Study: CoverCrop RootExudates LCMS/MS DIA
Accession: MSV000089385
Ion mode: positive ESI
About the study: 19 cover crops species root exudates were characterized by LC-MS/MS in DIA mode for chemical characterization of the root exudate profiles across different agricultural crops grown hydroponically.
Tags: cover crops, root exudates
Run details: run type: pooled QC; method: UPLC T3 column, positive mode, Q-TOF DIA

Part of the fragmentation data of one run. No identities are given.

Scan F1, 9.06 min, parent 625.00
{98.9844, 100}
{289.1551, 78}
{296.2955, 52}
{439.2302, 50}
{343.2241, 43}
{319.2255, 41}
{84.9601, 39}
{279.0936, 36}
{201.0477, 34}
{80.9745, 19}
{367.1541, 17}
{533.2079, 16}
{100.0765, 13}
{321.2401, 12}
{301.0770, 10}
{290.1608, 9}
{98.9608, 9}
{501.3350, 9}
{337.1787, 8}
{440.2361, 8}
{349.1973, 8}
{335.2196, 8}

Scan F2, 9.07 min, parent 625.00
{98.9842, 100}
{289.1549, 75}
{439.2301, 72}
{343.2253, 63}
{319.2250, 56}
{84.9599, 56}
{279.0936, 50}
{201.0463, 48}
{296.2952, 39}
{367.1526, 29}
{533.2080, 28}
{100.0759, 19}
{80.9735, 18}
{301.0758, 16}
{321.2409, 15}
{98.9618, 13}
{91.0548, 12}
{333.2041, 12}
{337.1804, 12}
{124.0872, 12}
{440.2353, 11}
{229.1434, 10}

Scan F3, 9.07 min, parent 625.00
{98.9837, 100}
{439.2313, 78}
{289.1540, 78}
{319.2257, 73}
{84.9600, 72}
{279.0936, 69}
{343.2260, 67}
{201.0461, 62}
{367.1541, 54}
{533.2072, 38}
{296.2968, 32}
{100.0759, 25}
{321.2399, 24}
{98.9614, 21}
{301.0776, 19}
{440.2337, 17}
{337.1784, 17}
{80.9734, 16}
{91.0551, 15}
{124.0871, 15}
{361.1356, 15}
{605.3885, 14}

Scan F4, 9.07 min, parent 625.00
{98.9844, 100}
{84.9599, 89}
{319.2245, 89}
{439.2302, 88}
{367.1529, 81}
{279.0937, 79}
{289.1544, 73}
{201.0472, 71}
{343.2247, 64}
{533.2065, 43}
{100.0762, 34}
{321.2402, 28}
{301.0772, 24}
{361.1407, 24}
{523.2534, 23}
{605.3885, 23}
{98.9615, 23}
{80.9749, 21}
{320.2319, 21}
{337.1800, 20}
{124.0886, 20}
{440.2368, 17}

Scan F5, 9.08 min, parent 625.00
{84.9600, 100}
{98.9846, 98}
{201.0471, 93}
{279.0931, 93}
{439.2306, 92}
{319.2254, 92}
{367.1530, 78}
{289.1541, 69}
{343.2252, 46}
{321.2409, 36}
{523.2507, 36}
{100.0759, 35}
{301.0772, 32}
{533.2057, 30}
{98.9618, 27}
{361.1366, 25}
{605.3838, 23}
{124.0878, 21}
{337.1772, 21}
{91.0544, 20}
{333.2023, 19}
{607.4026, 19}

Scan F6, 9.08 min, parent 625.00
{279.0935, 100}
{98.9844, 99}
{84.9599, 95}
{319.2253, 89}
{201.0467, 83}
{367.1540, 82}
{439.2306, 77}
{289.1544, 59}
{523.2534, 43}
{100.0759, 36}
{321.2412, 34}
{98.9625, 33}
{301.0739, 32}
{337.1796, 26}
{605.3857, 25}
{343.2263, 24}
{607.4033, 23}
{91.0546, 21}
{124.0884, 18}
{361.1374, 17}
{533.2085, 17}
{80.9741, 17}

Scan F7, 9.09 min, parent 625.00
{84.9600, 100}
{279.0949, 96}
{319.2248, 87}
{98.9844, 85}
{201.0470, 83}
{439.2306, 82}
{367.1524, 64}
{523.2529, 58}
{289.1540, 52}
{100.0755, 35}
{605.3895, 31}
{321.2411, 30}
{98.9613, 28}
{301.0754, 28}
{337.1772, 24}
{607.4042, 22}
{91.0545, 22}
{124.0879, 22}
{361.1370, 20}
{333.2038, 19}
{157.1010, 18}
{80.9738, 17}

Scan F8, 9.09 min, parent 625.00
{84.9598, 100}
{98.9847, 47}
{439.2318, 32}
{279.0937, 29}
{319.2249, 28}
{201.0478, 26}
{523.2556, 24}
{100.0756, 22}
{367.1557, 22}
{289.1548, 20}
{69.9937, 18}
{98.9622, 18}
{80.9747, 13}
{124.0865, 12}
{81.0707, 12}
{95.0856, 12}
{91.0540, 11}
{605.3902, 11}
{321.2399, 10}
{337.1781, 10}
{58.0644, 9}
{67.0540, 9}

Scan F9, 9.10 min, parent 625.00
{439.2315, 100}
{279.0940, 88}
{84.9601, 76}
{201.0476, 69}
{319.2245, 67}
{523.2513, 64}
{98.9841, 61}
{367.1526, 48}
{289.1549, 46}
{100.0756, 31}
{321.2390, 28}
{98.9624, 27}
{327.1586, 26}
{605.3856, 25}
{337.1784, 24}
{235.1700, 22}
{301.0764, 19}
{440.2357, 18}
{157.1026, 18}
{324.3282, 18}
{333.2037, 17}
{124.0887, 17}

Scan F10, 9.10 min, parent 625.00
{439.2315, 100}
{523.2526, 84}
{84.9600, 84}
{279.0944, 73}
{319.2252, 66}
{201.0462, 62}
{98.9842, 52}
{289.1550, 39}
{367.1525, 36}
{327.1587, 35}
{100.0760, 32}
{605.3906, 30}
{337.1786, 30}
{98.9624, 28}
{321.2402, 26}
{235.1692, 23}
{301.0760, 21}
{440.2354, 21}
{128.0623, 21}
{524.2580, 20}
{91.0541, 20}
{333.2058, 20}

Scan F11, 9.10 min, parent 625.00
{439.2309, 100}
{84.9598, 73}
{523.2515, 68}
{201.0467, 61}
{279.0940, 61}
{319.2248, 60}
{98.9848, 44}
{337.1785, 34}
{605.3884, 29}
{289.1553, 28}
{327.1567, 28}
{100.0758, 25}
{321.2396, 23}
{98.9622, 21}
{367.1547, 21}
{309.2795, 18}
{235.1685, 18}
{157.1027, 16}
{437.2153, 16}
{91.0540, 16}
{333.2024, 16}
{301.0754, 15}

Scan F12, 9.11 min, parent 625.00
{439.2305, 100}
{84.9597, 78}
{201.0465, 76}
{279.0936, 74}
{523.2515, 74}
{319.2247, 63}
{98.9844, 41}
{327.1577, 35}
{337.1786, 34}
{321.2413, 32}
{289.1535, 31}
{100.0760, 30}
{605.3882, 25}
{309.2814, 24}
{98.9618, 23}
{301.0756, 21}
{440.2344, 20}
{157.1015, 19}
{235.1687, 18}
{367.1536, 18}
{91.0549, 18}
{124.0865, 17}

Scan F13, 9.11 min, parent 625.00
{439.2305, 100}
{279.0939, 91}
{523.2518, 88}
{84.9599, 86}
{201.0469, 74}
{319.2250, 73}
{98.9846, 49}
{321.2409, 36}
{605.3882, 36}
{289.1539, 35}
{327.1557, 32}
{301.0763, 31}
{337.1781, 31}
{100.0760, 31}
{98.9623, 26}
{309.2789, 26}
{333.2040, 21}
{124.0887, 20}
{91.0545, 20}
{128.0626, 20}
{440.2327, 18}
{437.2167, 18}

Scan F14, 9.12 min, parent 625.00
{439.2309, 100}
{84.9601, 76}
{279.0936, 66}
{523.2521, 64}
{201.0475, 62}
{319.2247, 62}
{98.9840, 37}
{327.1584, 30}
{337.1805, 29}
{100.0756, 27}
{289.1543, 26}
{321.2402, 26}
{98.9608, 24}
{605.3882, 24}
{301.0756, 23}
{124.0873, 17}
{91.0546, 15}
{440.2383, 15}
{357.1488, 15}
{95.0858, 14}
{415.2094, 14}
{337.2350, 14}

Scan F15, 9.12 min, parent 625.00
{439.2303, 100}
{279.0930, 83}
{201.0465, 75}
{84.9596, 74}
{319.2243, 69}
{523.2529, 48}
{98.9843, 38}
{289.1543, 32}
{321.2406, 32}
{605.3892, 31}
{100.0760, 29}
{337.1801, 26}
{415.2087, 26}
{98.9621, 25}
{327.1578, 24}
{301.0766, 22}
{91.0554, 20}
{440.2339, 18}
{124.0860, 17}
{357.1481, 16}
{333.2035, 16}
{229.1430, 15}

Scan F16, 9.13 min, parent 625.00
{439.2314, 100}
{84.9600, 86}
{319.2255, 77}
{201.0474, 74}
{279.0943, 74}
{415.2101, 45}
{98.9847, 42}
{523.2510, 37}
{100.0762, 35}
{289.1545, 33}
{321.2397, 33}
{605.3878, 29}
{337.1798, 27}
{98.9616, 26}
{301.0765, 23}
{327.1570, 21}
{440.2322, 20}
{413.1942, 17}
{211.1131, 17}
{124.0874, 17}
{91.0543, 16}
{357.1490, 16}

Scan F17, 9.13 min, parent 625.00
{439.2312, 100}
{84.9599, 90}
{279.0940, 75}
{319.2257, 72}
{201.0466, 64}
{415.2084, 62}
{98.9845, 36}
{321.2411, 33}
{523.2521, 31}
{211.1124, 29}
{100.0760, 29}
{289.1545, 29}
{413.1928, 27}
{301.0758, 26}
{98.9623, 23}
{605.3878, 22}
{440.2358, 19}
{337.1776, 19}
{124.0872, 18}
{357.1473, 16}
{416.2130, 14}
{333.2044, 13}

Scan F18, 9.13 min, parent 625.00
{439.2300, 100}
{415.2097, 74}
{84.9597, 71}
{319.2248, 70}
{279.0935, 68}
{201.0468, 67}
{211.1118, 43}
{98.9841, 39}
{100.0763, 34}
{321.2401, 33}
{413.1933, 29}
{523.2533, 28}
{98.9616, 26}
{605.3884, 24}
{301.0774, 20}
{337.1783, 20}
{289.1520, 19}
{440.2343, 17}
{91.0547, 16}
{416.2132, 16}
{357.1488, 15}
{124.0868, 14}

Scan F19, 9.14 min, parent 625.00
{439.2313, 100}
{415.2109, 77}
{279.0945, 71}
{84.9601, 70}
{201.0471, 62}
{319.2245, 61}
{211.1120, 52}
{523.2534, 28}
{98.9841, 28}
{413.1941, 25}
{100.0765, 25}
{321.2402, 25}
{301.0771, 21}
{98.9618, 21}
{289.1558, 21}
{337.1779, 17}
{605.3897, 16}
{416.2155, 15}
{440.2354, 14}
{124.0865, 14}
{333.2052, 13}
{357.1463, 13}

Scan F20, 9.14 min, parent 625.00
{439.2317, 100}
{211.1127, 77}
{279.0937, 72}
{84.9599, 69}
{201.0467, 66}
{415.2089, 65}
{319.2252, 60}
{523.2521, 34}
{321.2392, 30}
{98.9842, 29}
{100.0765, 29}
{413.1922, 26}
{98.9622, 25}
{289.1545, 21}
{440.2361, 20}
{337.1789, 20}
{301.0751, 17}
{605.3877, 17}
{91.0551, 16}
{95.0864, 15}
{124.0872, 15}
{357.1491, 14}

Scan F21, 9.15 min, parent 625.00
{439.2312, 100}
{211.1124, 74}
{84.9600, 70}
{319.2252, 69}
{279.0941, 69}
{201.0470, 60}
{415.2087, 49}
{523.2508, 39}
{321.2403, 33}
{100.0759, 29}
{98.9847, 25}
{337.1781, 21}
{98.9612, 21}
{289.1554, 21}
{413.1940, 21}
{301.0759, 20}
{440.2349, 18}
{357.1493, 18}
{401.1949, 17}
{320.2298, 17}
{91.0549, 16}
{95.0859, 15}

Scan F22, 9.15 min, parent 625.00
{439.2312, 100}
{84.9597, 85}
{319.2246, 81}
{211.1114, 75}
{279.0941, 67}
{201.0471, 66}
{415.2096, 46}
{523.2529, 45}
{321.2401, 36}
{100.0760, 33}
{98.9839, 31}
{98.9627, 31}
{289.1544, 24}
{401.1930, 23}
{337.1794, 21}
{301.0764, 21}
{440.2361, 17}
{357.1488, 16}
{124.0876, 16}
{320.2314, 15}
{91.0551, 15}
{335.2198, 14}

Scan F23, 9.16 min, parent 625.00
{439.2311, 100}
{84.9602, 93}
{201.0469, 80}
{319.2253, 77}
{279.0940, 75}
{211.1120, 58}
{523.2525, 45}
{321.2381, 38}
{100.0764, 32}
{301.0770, 28}
{98.9842, 25}
{98.9613, 25}
{415.2095, 23}
{342.3184, 22}
{525.2679, 21}
{401.1959, 21}
{289.1531, 20}
{124.0882, 18}
{337.1789, 18}
{357.1460, 17}
{91.0548, 17}
{440.2361, 14}

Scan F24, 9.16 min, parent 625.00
{439.2314, 100}
{84.9597, 98}
{279.0937, 92}
{319.2245, 85}
{201.0465, 82}
{211.1125, 56}
{321.2415, 46}
{523.2511, 37}
{98.9856, 36}
{301.0775, 33}
{100.0759, 30}
{525.2687, 27}
{98.9616, 26}
{415.2120, 26}
{342.3170, 26}
{337.1811, 25}
{401.1948, 23}
{91.0546, 22}
{357.1492, 20}
{289.1518, 19}
{95.0857, 18}
{210.0886, 17}

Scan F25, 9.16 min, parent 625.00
{84.9602, 100}
{279.0943, 100}
{319.2252, 94}
{201.0468, 93}
{439.2308, 92}
{321.2417, 45}
{211.1113, 40}
{523.2520, 36}
{98.9848, 33}
{100.0762, 32}
{98.9618, 31}
{525.2671, 29}
{301.0775, 28}
{289.1564, 27}
{401.1961, 24}
{337.1756, 23}
{91.0544, 22}
{210.0866, 22}
{335.2207, 21}
{415.2103, 21}
{342.3178, 20}
{357.1495, 19}

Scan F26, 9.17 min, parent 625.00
{84.9600, 100}
{279.0941, 93}
{319.2255, 89}
{439.2304, 74}
{201.0462, 72}
{321.2409, 41}
{525.2689, 37}
{100.0761, 35}
{98.9619, 33}
{98.9841, 30}
{523.2538, 26}
{289.1554, 25}
{337.1779, 24}
{211.1145, 24}
{301.0775, 23}
{91.0551, 22}
{342.3173, 21}
{210.0871, 21}
{124.0877, 19}
{401.1954, 19}
{333.2046, 18}
{299.1625, 18}

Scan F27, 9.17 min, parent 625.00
{84.9603, 100}
{279.0940, 92}
{319.2249, 90}
{201.0466, 79}
{439.2321, 68}
{321.2407, 46}
{100.0758, 39}
{525.2687, 34}
{98.9617, 32}
{301.0772, 29}
{98.9839, 29}
{210.0877, 27}
{337.1794, 23}
{124.0880, 22}
{415.2101, 21}
{327.1586, 20}
{523.2538, 19}
{289.1544, 18}
{95.0861, 17}
{91.0549, 17}
{357.1481, 17}
{221.1183, 15}

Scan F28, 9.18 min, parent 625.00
{279.0943, 100}
{84.9597, 95}
{319.2241, 91}
{201.0459, 75}
{439.2317, 60}
{321.2394, 52}
{100.0759, 44}
{525.2668, 38}
{415.2106, 28}
{98.9846, 27}
{210.0865, 27}
{98.9616, 27}
{301.0759, 26}
{337.1781, 23}
{289.1543, 22}
{124.0875, 21}
{229.1413, 18}
{312.3639, 18}
{333.2036, 17}
{91.0561, 16}
{95.0859, 15}
{335.2214, 15}

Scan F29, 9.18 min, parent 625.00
{84.9598, 100}
{279.0933, 91}
{319.2247, 91}
{201.0468, 83}
{321.2397, 50}
{439.2321, 48}
{525.2678, 35}
{100.0758, 32}
{98.9629, 28}
{98.9843, 27}
{301.0754, 24}
{210.0867, 24}
{415.2112, 22}
{337.1781, 21}
{333.2034, 20}
{289.1557, 19}
{327.1562, 17}
{229.1418, 17}
{124.0859, 17}
{91.0538, 16}
{280.0979, 15}
{291.1981, 14}

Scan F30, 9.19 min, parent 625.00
{84.9599, 100}
{319.2248, 98}
{201.0475, 88}
{279.0940, 87}
{321.2400, 48}
{525.2668, 46}
{439.2310, 41}
{98.9626, 35}
{100.0763, 35}
{98.9849, 31}
{337.1785, 27}
{210.0869, 25}
{301.0768, 22}
{124.0866, 18}
{529.2411, 18}
{289.1542, 17}
{229.1398, 16}
{415.2088, 16}
{221.1187, 16}
{320.2263, 15}
{95.0846, 15}
{333.2013, 15}

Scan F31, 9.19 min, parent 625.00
{84.9596, 100}
{319.2247, 92}
{279.0938, 88}
{201.0467, 88}
{321.2393, 48}
{525.2682, 40}
{439.2306, 40}
{100.0763, 38}
{459.3568, 29}
{301.0772, 29}
{98.9854, 27}
{337.1787, 26}
{98.9623, 26}
{124.0862, 21}
{289.1539, 21}
{210.0845, 20}
{95.0857, 19}
{415.2112, 17}
{335.2186, 17}
{229.1418, 16}
{91.0540, 16}
{81.0712, 15}

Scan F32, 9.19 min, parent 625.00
{84.9602, 100}
{319.2244, 91}
{279.0944, 83}
{201.0465, 77}
{321.2411, 50}
{439.2316, 50}
{459.3546, 45}
{525.2674, 37}
{100.0762, 32}
{98.9848, 29}
{418.3398, 28}
{337.1781, 28}
{98.9611, 27}
{210.0873, 25}
{301.0744, 22}
{124.0879, 22}
{523.2550, 19}
{91.0541, 19}
{289.1547, 17}
{392.3117, 15}
{320.2279, 15}
{95.0864, 15}

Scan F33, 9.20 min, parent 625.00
{319.2244, 100}
{84.9599, 90}
{201.0472, 83}
{279.0930, 81}
{439.2308, 54}
{321.2400, 52}
{459.3554, 52}
{418.3396, 52}
{525.2661, 37}
{100.0762, 36}
{98.9613, 32}
{98.9850, 27}
{337.1782, 25}
{301.0765, 25}
{124.0872, 23}
{210.0867, 21}
{289.1556, 20}
{309.2787, 20}
{529.2408, 20}
{523.2509, 19}
{460.3582, 19}
{465.3418, 18}

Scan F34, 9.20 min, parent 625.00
{84.9601, 100}
{201.0473, 90}
{319.2250, 88}
{439.2314, 85}
{279.0934, 82}
{418.3415, 73}
{459.3549, 57}
{321.2397, 52}
{100.0760, 41}
{525.2672, 32}
{98.9616, 28}
{98.9848, 26}
{465.3431, 26}
{337.1781, 25}
{309.2805, 25}
{301.0767, 24}
{229.1412, 22}
{289.1542, 20}
{91.0555, 20}
{124.0874, 20}
{95.0865, 19}
{523.2510, 19}

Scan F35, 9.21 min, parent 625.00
{84.9599, 100}
{319.2253, 99}
{439.2300, 85}
{201.0473, 74}
{279.0925, 72}
{418.3399, 71}
{459.3569, 48}
{321.2408, 48}
{98.9622, 39}
{525.2672, 35}
{465.3425, 34}
{100.0766, 33}
{98.9837, 26}
{309.2781, 26}
{301.0760, 24}
{289.1550, 22}
{124.0865, 21}
{529.2413, 21}
{91.0545, 20}
{210.0869, 19}
{611.3023, 18}
{335.2188, 18}

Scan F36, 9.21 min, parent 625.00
{439.2308, 100}
{319.2253, 94}
{84.9599, 92}
{279.0940, 80}
{201.0466, 79}
{418.3414, 58}
{321.2407, 43}
{100.0761, 34}
{525.2676, 33}
{459.3564, 31}
{301.0766, 30}
{98.9617, 28}
{611.3040, 26}
{309.2796, 24}
{98.9833, 24}
{337.1783, 23}
{229.1430, 20}
{523.2532, 20}
{365.1379, 20}
{95.0867, 19}
{124.0860, 19}
{440.2360, 19}

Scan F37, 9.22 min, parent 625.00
{84.9600, 100}
{279.0931, 100}
{319.2246, 96}
{439.2309, 95}
{201.0470, 91}
{100.0767, 49}
{418.3399, 49}
{321.2423, 46}
{525.2677, 35}
{98.9614, 34}
{523.2513, 31}
{301.0768, 31}
{124.0876, 30}
{337.1791, 25}
{98.9861, 24}
{309.2805, 24}
{289.1530, 23}
{210.0879, 22}
{365.1367, 22}
{529.2432, 22}
{611.3037, 21}
{320.2299, 19}

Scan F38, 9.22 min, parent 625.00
{84.9598, 100}
{319.2251, 99}
{279.0935, 89}
{201.0471, 88}
{439.2310, 85}
{321.2396, 47}
{525.2692, 44}
{100.0761, 42}
{98.9625, 39}
{523.2535, 38}
{301.0750, 31}
{337.1791, 29}
{418.3427, 27}
{124.0873, 26}
{98.9839, 25}
{611.3053, 23}
{413.1938, 22}
{529.2437, 22}
{210.0880, 22}
{365.1371, 20}
{337.2376, 19}
{91.0539, 19}

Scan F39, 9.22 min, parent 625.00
{319.2246, 100}
{201.0474, 98}
{84.9598, 98}
{279.0941, 97}
{439.2298, 62}
{523.2526, 45}
{100.0763, 45}
{98.9623, 43}
{321.2408, 41}
{525.2696, 33}
{301.0761, 31}
{337.1771, 24}
{413.1945, 24}
{611.3054, 24}
{229.1434, 22}
{98.9855, 21}
{529.2388, 21}
{333.2046, 19}
{289.1557, 18}
{320.2308, 18}
{91.0538, 18}
{335.2202, 16}

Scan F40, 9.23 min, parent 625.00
{319.2253, 100}
{84.9602, 85}
{279.0938, 84}
{201.0473, 79}
{523.2521, 52}
{321.2408, 38}
{525.2698, 36}
{439.2314, 35}
{301.0770, 33}
{100.0752, 32}
{413.1940, 29}
{98.9618, 27}
{98.9845, 26}
{611.3080, 25}
{320.2274, 25}
{91.0552, 22}
{337.1781, 22}
{337.2357, 19}
{229.1427, 18}
{289.1544, 18}
{280.0982, 18}
{335.2192, 18}

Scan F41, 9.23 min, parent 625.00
{319.2247, 100}
{84.9603, 94}
{279.0942, 85}
{201.0466, 68}
{523.2518, 59}
{413.1943, 42}
{100.0762, 41}
{321.2409, 36}
{525.2681, 34}
{98.9613, 31}
{439.2320, 30}
{301.0747, 26}
{611.3095, 23}
{124.0868, 20}
{337.1762, 19}
{98.9843, 18}
{91.0548, 17}
{337.2371, 16}
{289.1563, 15}
{229.1404, 14}
{333.2056, 14}
{210.0867, 14}

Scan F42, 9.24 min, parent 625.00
{319.2250, 100}
{84.9600, 84}
{279.0938, 80}
{201.0472, 76}
{523.2515, 59}
{413.1947, 48}
{100.0763, 37}
{321.2405, 36}
{98.9620, 26}
{525.2692, 25}
{439.2296, 24}
{415.2097, 24}
{301.0759, 22}
{124.0871, 21}
{337.1785, 21}
{98.9841, 20}
{335.2218, 16}
{524.2559, 16}
{289.1573, 15}
{320.2280, 15}
{91.0548, 14}
{210.0885, 14}

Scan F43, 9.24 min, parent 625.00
{319.2247, 100}
{84.9599, 93}
{279.0931, 77}
{201.0461, 76}
{523.2512, 73}
{100.0759, 42}
{413.1925, 42}
{415.2088, 41}
{321.2415, 31}
{98.9617, 30}
{439.2313, 27}
{525.2653, 24}
{301.0758, 24}
{371.2417, 21}
{611.3077, 19}
{98.9844, 19}
{124.0861, 18}
{333.2053, 16}
{320.2284, 16}
{95.0863, 16}
{337.1805, 15}
{289.1574, 15}

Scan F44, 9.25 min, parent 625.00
{319.2248, 100}
{84.9598, 90}
{201.0471, 76}
{279.0933, 75}
{415.2094, 73}
{523.2527, 65}
{413.1935, 39}
{100.0768, 39}
{321.2407, 31}
{98.9616, 25}
{439.2312, 22}
{301.0758, 22}
{525.2667, 21}
{91.0548, 21}
{98.9864, 19}
{337.1756, 17}
{611.3041, 16}
{333.2043, 15}
{124.0858, 15}
{289.1568, 15}
{371.2414, 14}
{524.2573, 13}

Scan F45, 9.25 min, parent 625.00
{415.2089, 100}
{279.0934, 90}
{319.2248, 90}
{201.0465, 81}
{84.9600, 79}
{523.2522, 60}
{100.0760, 35}
{439.2318, 32}
{413.1938, 30}
{321.2395, 29}
{98.9618, 29}
{301.0761, 27}
{124.0871, 22}
{297.2793, 20}
{416.2126, 19}
{98.9847, 19}
{337.2321, 16}
{333.2052, 15}
{95.0866, 15}
{229.1404, 13}
{611.3036, 13}
{337.1749, 13}

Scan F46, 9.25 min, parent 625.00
{415.2091, 100}
{84.9602, 63}
{279.0938, 59}
{319.2245, 58}
{201.0464, 48}
{523.2533, 35}
{100.0764, 28}
{439.2303, 23}
{98.9615, 20}
{413.1948, 19}
{321.2388, 18}
{297.2809, 18}
{416.2148, 18}
{301.0742, 15}
{98.9848, 13}
{357.1464, 12}
{91.0546, 11}
{333.2032, 11}
{95.0861, 10}
{335.2215, 10}
{320.2271, 10}
{124.0864, 9}

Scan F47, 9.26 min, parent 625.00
{415.2093, 100}
{279.0939, 54}
{84.9597, 51}
{319.2252, 51}
{201.0467, 46}
{523.2535, 29}
{100.0759, 22}
{439.2317, 20}
{416.2120, 17}
{98.9616, 16}
{357.1474, 16}
{297.2822, 16}
{321.2408, 14}
{413.1937, 13}
{301.0748, 13}
{124.0871, 11}
{269.2086, 11}
{337.1772, 10}
{98.9839, 10}
{229.1429, 10}
{335.2193, 9}
{320.2292, 9}

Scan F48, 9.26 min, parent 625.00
{415.2088, 100}
{319.2247, 47}
{84.9598, 43}
{279.0935, 41}
{201.0469, 40}
{523.2545, 28}
{357.1468, 26}
{100.0765, 22}
{416.2126, 20}
{98.9622, 17}
{321.2399, 16}
{439.2303, 15}
{413.1927, 14}
{124.0879, 13}
{301.0744, 12}
{418.3390, 11}
{335.2178, 10}
{98.9837, 10}
{337.1776, 9}
{297.2790, 9}
{95.0872, 8}
{337.2363, 8}

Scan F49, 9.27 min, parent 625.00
{415.2088, 100}
{84.9596, 40}
{319.2250, 39}
{279.0936, 36}
{357.1475, 33}
{201.0464, 32}
{523.2531, 21}
{416.2124, 18}
{418.3396, 17}
{100.0759, 16}
{321.2407, 14}
{98.9619, 14}
{413.1953, 12}
{301.0758, 12}
{439.2318, 11}
{158.1547, 11}
{124.0867, 10}
{397.2185, 10}
{98.9841, 9}
{351.1291, 8}
{289.1566, 8}
{91.0551, 8}

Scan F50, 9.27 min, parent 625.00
{415.2089, 100}
{357.1473, 48}
{279.0942, 47}
{201.0469, 43}
{84.9598, 42}
{319.2247, 39}
{523.2525, 24}
{418.3398, 22}
{100.0760, 19}
{416.2146, 19}
{158.1543, 18}
{98.9619, 18}
{321.2411, 15}
{351.1319, 13}
{301.0764, 12}
{413.1932, 12}
{439.2312, 11}
{397.2212, 10}
{98.9845, 10}
{335.2200, 9}
{333.2048, 8}
{358.1527, 8}

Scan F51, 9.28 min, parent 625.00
{415.2093, 100}
{357.1469, 73}
{279.0938, 52}
{84.9600, 51}
{319.2256, 44}
{201.0465, 43}
{523.2515, 32}
{158.1537, 31}
{100.0765, 27}
{418.3403, 23}
{416.2121, 20}
{98.9624, 17}
{321.2401, 17}
{351.1307, 15}
{301.0763, 15}
{465.3440, 12}
{124.0874, 11}
{358.1511, 10}
{397.2195, 10}
{91.0548, 10}
{313.2362, 9}
{98.9834, 9}

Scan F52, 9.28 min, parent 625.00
{357.1472, 100}
{415.2095, 90}
{84.9604, 57}
{319.2258, 52}
{279.0936, 48}
{158.1544, 42}
{201.0472, 42}
{523.2518, 37}
{351.1308, 28}
{418.3419, 26}
{100.0758, 24}
{321.2409, 17}
{98.9621, 16}
{416.2138, 16}
{358.1517, 14}
{465.3410, 14}
{98.9845, 13}
{301.0753, 13}
{313.2342, 12}
{524.2550, 11}
{392.1563, 11}
{124.0870, 11}

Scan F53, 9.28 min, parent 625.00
{357.1466, 100}
{415.2096, 64}
{84.9597, 46}
{319.2243, 41}
{523.2528, 35}
{201.0466, 34}
{158.1542, 34}
{279.0935, 33}
{351.1312, 26}
{100.0761, 21}
{313.2359, 20}
{418.3426, 19}
{98.9615, 16}
{358.1505, 13}
{321.2403, 13}
{392.1581, 12}
{301.0753, 11}
{416.2159, 11}
{124.0863, 10}
{98.9854, 10}
{465.3424, 10}
{335.2187, 9}

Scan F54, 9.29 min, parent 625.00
{357.1472, 100}
{415.2100, 41}
{84.9602, 33}
{279.0944, 33}
{319.2240, 32}
{201.0466, 31}
{351.1308, 26}
{523.2512, 24}
{158.1546, 20}
{313.2353, 20}
{358.1510, 16}
{100.0762, 14}
{98.9616, 14}
{418.3406, 13}
{392.1570, 13}
{301.0765, 11}
{321.2381, 10}
{98.9844, 8}
{337.1790, 8}
{465.3417, 7}
{124.0869, 7}
{337.2354, 7}

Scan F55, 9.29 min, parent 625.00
{357.1473, 100}
{201.0467, 31}
{415.2098, 31}
{279.0934, 30}
{319.2252, 30}
{84.9600, 29}
{313.2357, 27}
{351.1311, 24}
{523.2520, 22}
{158.1548, 17}
{358.3672, 17}
{100.0758, 15}
{358.1521, 12}
{321.2408, 11}
{392.1594, 11}
{98.9623, 11}
{418.3417, 9}
{124.0878, 9}
{301.0753, 8}
{91.0549, 8}
{335.2206, 7}
{410.1287, 6}

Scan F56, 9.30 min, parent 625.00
{357.1470, 100}
{358.3680, 35}
{279.0942, 29}
{351.1308, 28}
{319.2248, 27}
{84.9601, 26}
{313.2348, 26}
{415.2091, 25}
{201.0471, 24}
{523.2506, 21}
{392.1577, 14}
{358.1518, 14}
{100.0758, 13}
{321.2397, 10}
{98.9621, 10}
{301.0756, 9}
{124.0877, 8}
{158.1537, 8}
{91.0555, 8}
{410.1310, 7}
{401.2897, 7}
{418.3416, 6}

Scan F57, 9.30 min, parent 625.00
{357.1470, 100}
{358.3678, 52}
{84.9600, 32}
{319.2253, 29}
{351.1306, 29}
{279.0941, 28}
{201.0462, 26}
{523.2532, 25}
{415.2095, 23}
{313.2355, 23}
{358.1518, 16}
{392.1576, 14}
{98.9625, 13}
{100.0757, 12}
{321.2409, 11}
{359.3729, 10}
{301.0758, 8}
{410.1304, 8}
{415.2650, 7}
{124.0869, 7}
{337.2354, 7}
{337.1779, 7}

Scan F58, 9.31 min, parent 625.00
{357.1464, 100}
{358.3680, 66}
{351.1309, 32}
{279.0937, 30}
{319.2249, 27}
{84.9597, 27}
{201.0465, 27}
{313.2357, 22}
{523.2510, 20}
{415.2085, 18}
{358.1515, 15}
{100.0765, 14}
{392.1573, 14}
{359.3711, 13}
{235.1705, 12}
{98.9612, 11}
{321.2397, 10}
{401.2863, 8}
{301.0750, 7}
{415.2686, 7}
{124.0876, 7}
{337.1774, 7}

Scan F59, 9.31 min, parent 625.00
{357.1467, 100}
{358.3681, 75}
{319.2246, 33}
{279.0932, 29}
{84.9600, 29}
{351.1305, 29}
{201.0464, 27}
{235.1694, 26}
{523.2521, 23}
{262.1440, 19}
{415.2083, 19}
{313.2357, 18}
{359.3731, 14}
{100.0764, 14}
{358.1498, 13}
{392.1555, 11}
{321.2393, 11}
{98.9611, 10}
{401.2868, 10}
{277.1803, 9}
{410.1309, 8}
{301.0761, 8}

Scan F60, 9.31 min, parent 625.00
{357.1474, 100}
{358.3684, 61}
{235.1700, 54}
{262.1443, 39}
{279.0938, 37}
{201.0462, 35}
{84.9597, 31}
{319.2250, 31}
{351.1314, 28}
{415.2093, 22}
{523.2516, 21}
{277.1809, 18}
{313.2356, 18}
{100.0766, 16}
{358.1514, 15}
{98.9619, 13}
{179.1064, 12}
{321.2390, 11}
{392.1580, 11}
{359.3713, 11}
{301.0756, 10}
{322.3130, 9}
